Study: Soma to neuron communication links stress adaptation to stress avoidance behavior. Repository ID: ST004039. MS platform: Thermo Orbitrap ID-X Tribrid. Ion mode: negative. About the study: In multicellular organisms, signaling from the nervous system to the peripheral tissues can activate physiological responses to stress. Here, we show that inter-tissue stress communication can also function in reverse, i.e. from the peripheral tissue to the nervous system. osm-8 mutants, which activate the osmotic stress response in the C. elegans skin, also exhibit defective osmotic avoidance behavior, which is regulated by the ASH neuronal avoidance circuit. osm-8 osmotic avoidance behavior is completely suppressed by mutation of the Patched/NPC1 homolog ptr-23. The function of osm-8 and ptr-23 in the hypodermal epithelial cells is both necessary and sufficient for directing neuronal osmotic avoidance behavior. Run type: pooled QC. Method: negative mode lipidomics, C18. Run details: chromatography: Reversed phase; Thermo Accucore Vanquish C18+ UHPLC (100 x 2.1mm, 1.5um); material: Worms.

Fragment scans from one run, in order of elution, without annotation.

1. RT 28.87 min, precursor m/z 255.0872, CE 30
87.0089   100

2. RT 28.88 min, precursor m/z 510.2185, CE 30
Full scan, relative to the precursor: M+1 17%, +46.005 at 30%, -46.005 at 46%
61.9883   100
82.1418   23
97.7786   24
205.3693   32
276.7603   24

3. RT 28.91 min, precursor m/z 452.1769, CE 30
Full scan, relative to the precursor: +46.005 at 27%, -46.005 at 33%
52.9082   19
61.9883   100
90.9483   17
93.8600   18

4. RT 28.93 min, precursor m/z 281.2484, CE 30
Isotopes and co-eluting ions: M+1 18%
281.1694   1
281.1830   1
281.2486   100
281.3129   1
281.3301   1

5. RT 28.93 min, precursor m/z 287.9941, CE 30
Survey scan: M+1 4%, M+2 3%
59.0138   100
87.0456   9
227.9743   21

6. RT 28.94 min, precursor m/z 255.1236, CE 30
53.9218   45
255.1224   100

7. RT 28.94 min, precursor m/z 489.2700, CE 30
59.0139   100
87.0085   63
96.1316   54
97.0661   54
179.2097   52

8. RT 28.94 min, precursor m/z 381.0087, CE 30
61.9884   21
133.9716   16
152.8219   15
182.0430   16
217.0031   100

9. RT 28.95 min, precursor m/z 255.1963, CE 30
65.0900   7
255.1970   100

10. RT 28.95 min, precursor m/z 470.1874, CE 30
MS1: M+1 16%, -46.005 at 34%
61.9885   100
102.3693   20
157.2183   25
161.3381   22
177.0860   21
273.9348   23

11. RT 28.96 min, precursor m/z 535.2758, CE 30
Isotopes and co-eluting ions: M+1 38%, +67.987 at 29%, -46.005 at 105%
61.9884   100
233.0875   40
307.3156   49
462.2350   43

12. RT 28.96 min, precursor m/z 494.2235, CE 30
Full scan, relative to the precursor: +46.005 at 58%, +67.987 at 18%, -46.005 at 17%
61.9882   100
62.0582   19
72.7649   20
82.4932   21
99.4467   21
139.5399   19
167.4337   21
191.7345   23
217.1980   23
250.6433   20

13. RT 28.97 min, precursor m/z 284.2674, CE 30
87.0088   10
97.4947   10
124.5866   11
275.7726   13
284.2678   100

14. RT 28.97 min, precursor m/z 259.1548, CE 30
59.0137   68
87.0090   100
259.1520   52

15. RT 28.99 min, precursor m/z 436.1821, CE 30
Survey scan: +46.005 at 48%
61.9883   100
67.4601   20
81.8581   23
82.5744   21
89.6489   26
107.7448   19
234.5089   21

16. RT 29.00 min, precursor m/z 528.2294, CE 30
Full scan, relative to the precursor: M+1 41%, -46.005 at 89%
61.3754   25
61.9884   100
71.5271   27
74.4495   28
98.5891   27
162.8960   26
210.6078   30

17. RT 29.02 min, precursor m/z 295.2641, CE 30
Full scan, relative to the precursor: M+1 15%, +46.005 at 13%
57.3774   12
68.3510   13
72.0571   12
81.5499   12
85.3230   11
145.4325   12
295.2654   100

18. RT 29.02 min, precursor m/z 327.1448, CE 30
63.0914   80
221.1479   84
327.1417   100

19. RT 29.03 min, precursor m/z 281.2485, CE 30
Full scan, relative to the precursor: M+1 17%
281.1832   1
281.2486   100
281.3130   1
281.3301   1

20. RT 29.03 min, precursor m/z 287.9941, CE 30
59.0138   100
203.9755   14
227.9731   16
245.0599   12

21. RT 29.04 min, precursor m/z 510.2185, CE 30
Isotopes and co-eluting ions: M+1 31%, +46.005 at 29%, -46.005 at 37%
55.8668   30
60.3985   30
61.9884   100
75.9343   31
136.6663   36
143.4588   29
152.6382   29
184.4248   34
399.9261   31

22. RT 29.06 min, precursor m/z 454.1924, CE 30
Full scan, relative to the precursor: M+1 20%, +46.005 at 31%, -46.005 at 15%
59.1067   23
61.9883   100
86.1173   23
110.7675   25

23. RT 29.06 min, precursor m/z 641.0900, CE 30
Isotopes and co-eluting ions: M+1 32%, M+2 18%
94.9974   81
100.9333   100
173.0240   77
194.2372   67
291.9725   66
491.8756   65
611.5182   70

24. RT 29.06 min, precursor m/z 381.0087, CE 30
58.2492   21
61.8064   22
61.9884   45
88.6724   20
165.6584   20
217.0032   100
333.3841   20

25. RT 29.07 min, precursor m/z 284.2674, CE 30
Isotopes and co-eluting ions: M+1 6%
59.0139   16
66.6983   8
284.2680   100

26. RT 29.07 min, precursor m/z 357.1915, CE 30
59.0139   100
87.0088   40
143.0708   43
357.1887   67

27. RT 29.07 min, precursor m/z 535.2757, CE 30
58.5617   87
59.0582   75
104.4173   76
158.9753   93
234.7438   100
278.3688   95

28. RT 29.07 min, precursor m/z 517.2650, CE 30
59.0140   85
61.9883   100
100.9341   71
152.1073   58
158.9752   60
183.0574   52
194.8500   49
201.0070   60
342.6549   57
390.0544   56
409.0488   54
426.7188   70

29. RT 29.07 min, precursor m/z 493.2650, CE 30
59.0141   70
61.9882   100
65.9564   46
89.1226   53
90.9128   53
100.9336   50
159.9804   54
177.1630   52
216.8467   52
283.8427   54

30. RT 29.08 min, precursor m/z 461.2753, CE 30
59.0139   100
63.6339   33
101.9343   32

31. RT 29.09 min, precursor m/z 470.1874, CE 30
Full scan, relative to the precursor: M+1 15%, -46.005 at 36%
61.9883   100
108.1120   21
201.9713   21
221.0249   23

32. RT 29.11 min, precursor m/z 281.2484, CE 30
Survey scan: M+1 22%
281.1831   1
281.2485   100
281.3304   1

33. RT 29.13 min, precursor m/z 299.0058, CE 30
59.0139   22
87.0086   15
174.9920   9
217.0032   100

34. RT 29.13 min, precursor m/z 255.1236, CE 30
87.0084   100
255.1226   95

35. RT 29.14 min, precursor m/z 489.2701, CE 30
59.0139   100
61.9884   74
100.9338   66
344.3359   57
489.2745   60

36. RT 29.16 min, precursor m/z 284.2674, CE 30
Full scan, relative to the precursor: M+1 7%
177.8722   10
185.9606   10
202.0308   12
202.9889   11
284.2678   100

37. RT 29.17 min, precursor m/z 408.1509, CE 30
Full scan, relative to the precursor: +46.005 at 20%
61.9884   100
76.7444   29
140.2190   30
174.7472   29
182.6153   28

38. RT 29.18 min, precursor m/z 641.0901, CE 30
75.0961   50
94.9975   75
100.9341   100
300.9251   49
347.8083   48
543.0493   75

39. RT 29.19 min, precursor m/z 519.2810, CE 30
59.0141   100
61.9884   78
73.8919   62
155.0293   55
378.4373   62
485.9858   60

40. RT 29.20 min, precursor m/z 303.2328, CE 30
59.0139   100
87.0089   50
99.0453   28
303.2359   57

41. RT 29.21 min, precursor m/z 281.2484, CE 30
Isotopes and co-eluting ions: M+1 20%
281.1410   1
281.1832   1
281.2486   100
281.3299   1

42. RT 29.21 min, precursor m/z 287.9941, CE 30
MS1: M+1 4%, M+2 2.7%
50.1253   10
59.0138   100
72.2219   11
227.9734   12

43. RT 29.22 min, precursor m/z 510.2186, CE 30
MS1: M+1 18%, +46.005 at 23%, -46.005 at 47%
57.4042   23
61.9883   100
67.5561   26
105.2030   24
343.9777   30
356.1501   29

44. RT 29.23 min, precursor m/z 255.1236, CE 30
255.0882   1
255.1967   12
255.2324   100
255.2602   2

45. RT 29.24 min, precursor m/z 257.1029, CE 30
59.0137   46
257.1028   100

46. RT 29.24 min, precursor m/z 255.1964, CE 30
173.0469   12
255.1977   100

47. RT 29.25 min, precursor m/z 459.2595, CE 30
59.0138   100
59.9206   40
263.2768   41
264.8712   37
317.7080   38

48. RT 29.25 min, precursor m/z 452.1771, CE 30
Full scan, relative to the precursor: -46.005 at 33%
61.9883   100
128.0963   15
130.9946   20
139.0735   16
305.1419   16

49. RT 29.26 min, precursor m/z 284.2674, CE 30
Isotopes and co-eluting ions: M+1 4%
56.9546   8
59.0139   11
213.8703   9
279.2922   8
284.2672   100

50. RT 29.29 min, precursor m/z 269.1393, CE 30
202.8518   100

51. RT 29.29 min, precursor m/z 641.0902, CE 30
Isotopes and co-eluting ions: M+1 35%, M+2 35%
78.1289   81
94.9973   100
101.7817   91
193.6960   85
295.9114   77
353.6326   84
384.0634   73

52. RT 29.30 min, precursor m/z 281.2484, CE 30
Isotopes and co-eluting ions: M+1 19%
281.1827   1
281.2487   100
281.3305   1

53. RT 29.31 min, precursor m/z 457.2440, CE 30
59.0138   100
93.8653   57

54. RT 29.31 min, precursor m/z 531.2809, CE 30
61.9882   100
82.0454   52
124.8291   65
291.9405   72
325.2352   63
330.3010   63
412.0949   59
480.2233   60

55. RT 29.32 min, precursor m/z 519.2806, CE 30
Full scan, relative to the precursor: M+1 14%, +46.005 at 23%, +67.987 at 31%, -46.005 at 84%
59.0138   100
93.6842   64
97.2315   64
100.9343   66
299.8831   64

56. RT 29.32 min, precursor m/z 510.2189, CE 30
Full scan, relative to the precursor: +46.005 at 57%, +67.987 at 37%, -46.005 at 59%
61.9882   100
65.5910   23
86.7017   21
103.9009   22
149.4317   20
231.3243   25
287.5183   24
308.3495   25

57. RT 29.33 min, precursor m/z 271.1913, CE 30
59.0137   87
87.0087   80
176.1792   87
183.1024   94
227.0896   80
271.1931   100

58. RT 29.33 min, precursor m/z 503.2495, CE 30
56.5396   95
59.0138   100
349.5031   92

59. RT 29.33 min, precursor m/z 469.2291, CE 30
53.8738   26
54.7776   22
61.9885   100
62.7555   22
79.3275   28
123.7955   22
124.6728   24
273.6042   24
297.2062   25
315.5548   28

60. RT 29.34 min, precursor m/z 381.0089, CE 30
61.9883   28
217.0027   100
223.9795   17
238.2111   18
367.2030   16
